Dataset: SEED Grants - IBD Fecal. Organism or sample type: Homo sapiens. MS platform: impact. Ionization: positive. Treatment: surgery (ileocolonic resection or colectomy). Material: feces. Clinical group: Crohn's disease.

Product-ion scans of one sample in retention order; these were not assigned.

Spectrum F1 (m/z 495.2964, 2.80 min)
(100.075, 8);(129.135, 5);(136.074, 6);(225.092, 16);(226.095, 4);(253.085, 5);(350.169, 6);(421.212, 12);(452.255, 16);(466.270, 26);(467.272, 10);(478.268, 10);(479.270, 6);(495.297, 100)

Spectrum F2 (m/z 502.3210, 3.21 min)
(129.102, 3);(137.058, 19);(173.129, 8);(179.066, 7);(236.127, 100);(237.132, 15);(250.144, 7);(254.153, 4);(272.166, 4);(306.219, 4);(307.200, 9);(324.228, 6);(325.221, 4);(343.234, 4);(484.276, 5);(485.268, 4)

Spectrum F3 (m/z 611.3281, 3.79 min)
(133.088, 5);(393.213, 4);(608.319, 33);(608.820, 15);(609.318, 11);(611.324, 100)

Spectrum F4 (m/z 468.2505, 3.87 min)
(110.069, 3);(150.053, 6);(156.078, 8);(285.160, 19);(286.161, 4);(343.164, 12);(344.173, 100);(345.178, 24);(346.174, 3);(468.251, 11)

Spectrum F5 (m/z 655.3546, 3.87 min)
(89.059, 5);(481.260, 4);(652.343, 30);(652.847, 16);(653.345, 10);(653.846, 5);(655.352, 100)

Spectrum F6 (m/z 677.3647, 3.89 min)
(229.151, 4);(481.258, 3);(674.358, 24);(674.861, 15);(675.362, 9);(677.365, 100)

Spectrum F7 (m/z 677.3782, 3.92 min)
(89.059, 33);(133.084, 100);(137.062, 23);(430.200, 40);(674.349, 85);(674.859, 81);(675.362, 38)

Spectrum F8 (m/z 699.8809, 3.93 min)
(89.059, 5);(131.071, 5);(133.083, 6);(349.189, 6);(393.211, 6);(644.010, 4);(696.368, 12);(696.873, 20);(697.362, 12);(697.885, 6);(699.878, 100)

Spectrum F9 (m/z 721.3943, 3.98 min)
(89.057, 6);(133.085, 11);(177.111, 5);(472.211, 21);(718.381, 12);(718.881, 17);(719.358, 5);(719.408, 8);(721.391, 100)

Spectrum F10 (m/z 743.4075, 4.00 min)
(95.048, 4);(133.085, 11);(305.159, 4);(393.210, 4);(740.392, 28);(740.896, 14);(741.402, 12);(741.896, 7);(743.404, 100)

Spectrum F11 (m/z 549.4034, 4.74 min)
(158.089, 5);(395.227, 7);(413.238, 11);(431.247, 4);(447.246, 4);(493.187, 8);(511.203, 8);(531.381, 3);(547.378, 7);(549.403, 100)

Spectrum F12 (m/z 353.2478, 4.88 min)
(143.085, 100);(145.100, 90);(157.100, 82);(169.100, 53);(170.108, 39);(171.116, 38);(183.116, 73);(185.133, 71);(199.148, 49);(209.132, 67);(225.163, 72);(227.143, 48);(235.148, 83);(245.154, 62);(253.158, 50);(271.168, 60);(297.185, 80);(353.248, 59)
